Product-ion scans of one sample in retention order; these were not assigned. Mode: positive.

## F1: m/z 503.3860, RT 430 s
Large [>10%]	287.199, 270.192, 269.187, 258.191, 257.188
Small [<10%]	268.167, 179.039

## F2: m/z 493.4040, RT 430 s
Large [>10%]	258.191, 257.189, 248.208, 247.205, 140.069
Small [<10%]	377.779, 377.271, 371.289, 322.224, 303.058, 275.195, 259.191, 254.179, 229.195, 163.117, 151.984, 147.120, 135.086

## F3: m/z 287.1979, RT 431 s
Large [>10%]	287.201, 277.177, 270.186, 269.193, 252.205, 248.212, 248.143, 247.258, 247.207, 237.168, 230.197, 229.191, 227.796, 220.156, 217.158, 205.150, 189.163, 183.207, 137.092, 123.117, 123.075, 119.109, 95.090
Small [<10%]	135.178

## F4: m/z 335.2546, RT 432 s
Large [>10%]	335.255, 333.146, 317.184, 241.214
Small [<10%]	329.121, 311.151, 293.193, 293.077, 284.114, 282.211, 263.108, 243.056, 237.095, 235.103, 228.057, 227.104, 227.017, 225.044, 225.025, 217.190, 211.006, 209.101, 200.026, 189.035, 186.990, 185.010, 183.033, 176.986, 174.992, 171.003, 170.034, 150.030, 139.007, 133.083, 113.056, 107.069

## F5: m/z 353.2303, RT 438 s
Large [>10%]	351.280, 334.296, 332.297, 331.296, 329.152, 327.211, 321.179, 317.194, 311.888, 311.288, 309.711, 304.874, 304.182, 303.188, 294.284, 285.169, 275.268, 267.161, 263.248, 226.951, 209.121, 193.081, 192.109, 191.141, 179.100, 177.084, 159.085, 151.096, 147.115, 147.016, 133.087, 129.077, 117.076, 111.057, 105.069, 101.065

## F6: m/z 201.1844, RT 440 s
Large [>10%]	201.186, 179.113, 177.097, 175.103, 168.105, 159.137, 155.973, 146.956, 135.067, 131.977, 131.104, 131.088, 130.082, 116.968, 103.077, 89.055, 83.047, 80.945

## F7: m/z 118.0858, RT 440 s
Large [>10%]	118.086, 113.963

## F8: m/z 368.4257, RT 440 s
Large [>10%]	368.425, 344.207, 344.172, 343.832, 340.358, 335.392, 335.140, 331.164, 321.165, 303.182, 275.159, 250.871, 247.060, 211.087, 206.042, 205.056, 183.067, 175.126, 173.020, 165.032
Small [<10%]	366.283, 366.139, 351.159, 342.154, 339.156, 332.163, 324.157, 323.191, 304.229, 303.143, 277.154, 200.012, 195.127, 185.009, 169.195, 116.943

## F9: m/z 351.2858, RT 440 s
Large [>10%]	351.284, 349.265, 334.308, 333.300, 332.257, 331.305, 331.156, 309.743, 309.211, 308.195, 303.186, 293.284, 291.191, 285.174, 275.271, 263.238, 236.083, 214.084, 192.115, 181.157, 151.093, 126.137, 113.135, 101.058, 89.055, 86.877, 80.945
Small [<10%]	305.760, 112.084

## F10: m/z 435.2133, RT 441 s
Large [>10%]	435.219, 429.042, 420.381, 416.201, 415.261, 400.327, 396.134, 391.262, 378.347, 369.926, 369.089, 365.131, 357.318, 337.076, 335.902, 335.836, 334.722, 327.210, 320.182, 303.186, 268.121, 255.172, 247.210, 246.043, 195.097, 152.959, 112.115, 109.099, 90.975
Small [<10%]	335.938, 333.280, 307.034

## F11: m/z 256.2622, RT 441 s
Large [>10%]	256.264, 239.152, 237.214, 215.100, 189.134, 181.158, 167.143, 164.154, 150.137, 139.109, 135.136, 125.095, 121.094, 113.137, 95.086, 85.099, 83.082, 81.070
Small [<10%]	223.134, 219.215, 192.016, 187.111, 185.147, 177.158, 172.156, 170.914, 159.132, 158.126, 157.120, 154.168, 153.119, 147.079, 143.111, 126.102, 111.118, 93.071

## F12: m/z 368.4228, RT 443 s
Large [>10%]	368.423, 321.314, 311.192, 239.135, 194.969, 159.981, 115.952
Small [<10%]	344.161, 344.057, 340.376, 329.201, 327.160, 326.158, 324.146, 323.217, 314.068, 310.191, 309.155, 299.201, 297.316, 293.329, 288.096, 278.098, 256.033, 117.087, 106.978

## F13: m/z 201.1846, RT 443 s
Large [>10%]	201.186, 183.151, 182.960, 182.163, 159.941, 158.957, 153.126, 128.951, 103.073, 96.089, 90.061, 82.944

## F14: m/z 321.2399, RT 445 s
Large [>10%]	321.235, 319.162, 307.169, 303.291, 303.241, 296.224, 279.104, 278.245, 278.222, 277.207, 262.229, 224.121, 223.175, 223.104, 179.143, 150.091, 99.048, 83.086, 75.043

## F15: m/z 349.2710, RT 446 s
Large [>10%]	349.272, 329.160, 327.163, 311.155, 309.144, 257.092
Small [<10%]	347.255, 331.269, 329.202, 328.170, 315.140, 311.186, 310.156, 307.136, 305.673, 305.142, 272.077, 271.986, 263.144, 249.064, 243.072, 225.095, 223.030, 202.166, 192.992, 190.089, 189.006, 185.010, 182.992, 181.058, 178.991, 170.978, 142.982, 135.986, 131.002, 118.922

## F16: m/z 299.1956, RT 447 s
Large [>10%]	299.194, 297.241, 297.210, 282.171, 279.240, 271.232, 259.207, 259.119, 257.247, 257.191, 256.234, 239.261, 239.239, 238.223, 237.217, 221.225, 220.217, 216.844, 211.957, 189.129, 178.165, 171.135, 163.152, 161.132, 150.132, 147.115, 139.145, 135.118, 99.113, 98.105
Small [<10%]	142.161, 111.080

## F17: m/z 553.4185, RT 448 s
Large [>10%]	536.988, 530.217, 528.485, 463.387, 423.219, 400.021, 394.944, 390.264, 383.180, 365.861, 353.261, 309.218, 309.159, 301.213, 300.320, 300.199, 299.195, 295.201, 284.225, 278.941, 276.116, 256.075, 254.255, 253.254, 251.060, 170.992, 140.071
Small [<10%]	534.558, 533.088, 508.272, 347.228, 340.222, 315.214, 312.147, 309.893, 121.026

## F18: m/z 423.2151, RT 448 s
Large [>10%]	423.216, 421.188, 417.131, 407.326, 405.343, 403.212, 367.277, 363.337, 354.291, 354.265, 353.271, 333.156, 329.191, 325.131, 311.189, 308.205, 308.128, 298.692, 295.082, 293.183, 284.141, 280.157, 276.863, 237.214, 213.023, 184.952, 173.156, 170.999, 164.980, 154.959, 90.977
Small [<10%]	383.188, 114.888

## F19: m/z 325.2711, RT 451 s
Large [>10%]	325.273, 323.220, 311.203, 309.288, 309.155, 307.138, 299.280, 299.180, 293.203, 280.211, 277.250, 275.159, 274.137, 271.209, 261.888, 243.239, 197.073, 189.161, 165.129, 155.152, 140.080, 139.110, 125.130, 123.137, 109.099, 97.101, 95.084, 85.102, 81.070
Small [<10%]	283.207, 244.244, 104.018

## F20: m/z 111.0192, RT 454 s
Large [>10%]	99.010, 98.081, 98.006, 88.024

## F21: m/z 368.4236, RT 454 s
Large [>10%]	368.424, 350.303, 214.215, 169.096
Small [<10%]	366.276, 366.249, 366.135, 365.268, 346.136, 338.212, 335.169, 333.265, 321.247, 299.187, 269.137, 259.106, 246.258

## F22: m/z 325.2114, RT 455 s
Large [>10%]	325.212, 323.259, 291.103, 283.253, 282.248, 267.268, 264.246, 263.232, 263.196, 248.290, 233.187, 225.214, 218.202, 212.168, 211.170, 180.150, 176.145, 169.151, 152.153, 142.090, 139.112, 138.134, 138.100, 137.131, 134.108, 133.108, 126.140, 121.100, 111.116, 97.101, 96.087, 91.058, 85.102
Small [<10%]	246.230, 243.225, 189.033

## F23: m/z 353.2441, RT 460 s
Large [>10%]	353.246, 351.288, 336.321, 334.188, 331.301, 277.101, 199.175, 195.175, 186.117, 95.016
Small [<10%]	351.250, 347.996, 337.328, 336.791, 335.166, 334.159, 313.202, 309.292, 303.280, 293.166, 256.072, 251.133, 217.158, 198.186, 167.107, 148.124, 117.067, 107.083, 99.060

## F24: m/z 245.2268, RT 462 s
Large [>10%]	245.228, 229.191, 229.146, 203.176, 203.051, 189.164, 177.126, 163.142, 163.124, 147.116, 135.076, 133.099, 124.089, 123.121, 123.079, 112.084, 83.086

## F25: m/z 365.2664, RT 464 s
Large [>10%]	365.266, 361.221, 345.176, 344.188, 343.178, 341.191, 327.162, 326.211, 325.190, 325.164, 323.157, 296.142, 285.094, 256.091, 241.075, 233.083, 230.200, 229.212, 229.040, 227.063, 225.044, 219.069, 189.004, 187.157, 186.986, 185.010, 181.052, 170.994, 167.012, 156.980, 156.040, 151.088, 145.019, 129.014, 101.001, 95.084

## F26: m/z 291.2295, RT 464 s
Large [>10%]	291.233, 258.211, 257.221, 231.133, 230.191, 222.110, 179.074, 161.055, 106.002, 81.068
Small [<10%]	109.094

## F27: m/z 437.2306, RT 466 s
Large [>10%]	437.231
Small [<10%]	435.378, 435.345, 435.308, 432.355, 404.375, 393.042, 375.183, 329.249, 321.051, 315.349, 313.287, 313.202, 294.140, 287.243, 267.269, 265.248, 250.205, 245.765, 238.125, 231.197, 149.023, 133.979, 114.095, 110.108, 98.105

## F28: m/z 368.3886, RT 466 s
Large [>10%]	368.390
Small [<10%]	340.340, 333.204, 330.152, 312.334, 308.223, 308.174, 306.136, 301.751, 277.247, 247.042, 203.142, 201.022, 192.016, 166.101, 128.058, 81.068

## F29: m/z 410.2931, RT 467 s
Large [>10%]	410.293, 408.342, 395.386, 394.881, 377.375, 370.393, 369.391, 369.303, 368.398, 303.298, 289.325, 285.278, 284.285, 272.169, 268.282, 267.262, 260.173, 237.233, 205.068, 193.194, 175.129, 165.162, 149.137, 144.032, 143.063, 125.137, 123.113, 109.103, 107.081, 95.084, 93.073
Small [<10%]	403.292, 396.688, 396.463, 359.199, 121.096

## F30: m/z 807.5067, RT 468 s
Large [>10%]	522.238, 485.198, 437.247, 436.385, 435.379, 417.243, 416.245, 415.245, 412.289, 410.298, 309.285, 301.092, 258.975, 249.174, 150.983, 148.988
Small [<10%]	804.550, 797.523, 726.454, 526.244, 524.171, 479.278, 441.338, 440.237, 439.507, 435.411, 434.192, 415.305, 411.296, 410.901, 396.249, 339.149

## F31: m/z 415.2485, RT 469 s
Large [>10%]	415.246, 413.400, 413.310, 395.394, 395.268, 377.374, 267.265, 168.996, 167.000, 150.983, 149.993, 148.987, 120.046, 95.082
Small [<10%]	413.274, 412.059, 380.318, 379.380, 378.378, 378.281, 377.431, 368.386, 359.369, 325.207, 304.784, 284.876, 229.124, 210.189, 210.114, 207.208, 150.135, 140.007, 138.139, 123.112, 121.102, 93.067

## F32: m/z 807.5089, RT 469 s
Large [>10%]	805.983, 805.549, 734.503, 669.320, 541.253, 537.158, 501.224, 497.364, 492.349, 465.169, 451.186, 449.194, 437.255, 437.226, 418.285, 417.241, 416.851, 416.252, 415.247, 413.258, 412.357, 412.297, 411.296, 396.463, 329.253, 323.174, 314.206, 150.991, 148.987
Small [<10%]	803.445, 543.406, 450.368, 444.904, 422.458, 414.678, 361.225

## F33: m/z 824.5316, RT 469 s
Large [>10%]	822.331, 437.232, 416.252, 415.248, 148.988
Small [<10%]	821.351, 807.496, 803.953, 689.133, 567.354, 564.266, 558.233, 480.232, 467.227, 456.298, 450.227, 449.215, 437.292, 435.378, 418.252, 417.240, 416.315, 415.322, 412.314, 412.284, 391.200, 373.160, 359.246, 342.231, 336.251, 323.227, 297.230, 255.226, 251.779, 149.988, 77.961

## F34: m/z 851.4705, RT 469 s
Large [>10%]	851.464, 438.234, 437.230
Small [<10%]	847.499, 833.468, 831.506, 830.507, 808.994, 808.000, 807.892, 657.003, 585.352, 574.384, 536.398, 528.828, 480.567, 455.525, 441.234, 440.967, 440.228, 439.227, 438.890, 438.328, 437.347, 432.016, 408.318, 339.332, 327.923, 323.181, 311.291, 309.275, 177.873

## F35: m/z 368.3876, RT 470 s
Large [>10%]	368.389
Small [<10%]	366.135, 364.786, 352.397, 334.028, 325.157, 301.216, 279.100, 261.129, 238.146, 236.251, 217.143, 201.034, 170.989

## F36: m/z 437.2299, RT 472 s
Large [>10%]	437.231
Small [<10%]	435.375, 413.205, 406.067, 395.286, 395.244, 395.216, 374.202, 372.204, 368.062, 366.085, 354.200, 351.181, 349.198, 335.169, 333.178, 331.174, 326.125, 323.084, 322.249, 320.926, 293.251, 276.701, 268.267, 267.769, 267.294, 267.184, 222.926, 208.070, 203.020, 195.147, 165.049, 158.992, 158.974, 133.090, 116.981

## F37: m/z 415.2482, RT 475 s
Large [>10%]	415.248, 150.987, 149.990, 148.988, 144.905
Small [<10%]	210.835, 167.001, 93.069

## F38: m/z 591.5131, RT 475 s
Large [>10%]	591.513, 572.556, 571.521, 562.652, 389.161, 331.218, 313.206
Small [<10%]	589.379, 582.090, 574.346, 573.803, 573.536, 572.437, 571.421, 569.454, 554.463, 552.438, 551.438, 498.402, 401.334, 389.377, 367.113, 332.219, 315.235, 314.202, 313.160, 310.194, 296.330, 296.193, 295.259, 295.199, 277.210, 251.180, 233.174, 225.160, 202.052

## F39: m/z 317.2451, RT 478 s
Large [>10%]	302.349, 299.160, 109.119, 109.101, 82.023

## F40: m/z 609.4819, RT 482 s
Large [>10%]	595.551, 328.229, 327.226, 238.229
Small [<10%]	607.475, 596.551, 595.443, 591.433, 591.355, 576.354, 575.519, 556.178, 466.680, 427.372, 345.227, 333.113, 330.332, 329.229, 326.395, 295.284, 279.223, 265.254, 223.865, 188.143, 181.835, 177.063, 155.088, 133.085

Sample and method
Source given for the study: Homo sapiens
Mass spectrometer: maXis
Preparation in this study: Products extracted in 50:50 ethanol/water, dried, resuspended with internal standards (fluconazole, amitriptyline); UPLC C18 column, maXis Q-TOF, positive ESI, data-dependent MS/MS, m/z 80-2000.
This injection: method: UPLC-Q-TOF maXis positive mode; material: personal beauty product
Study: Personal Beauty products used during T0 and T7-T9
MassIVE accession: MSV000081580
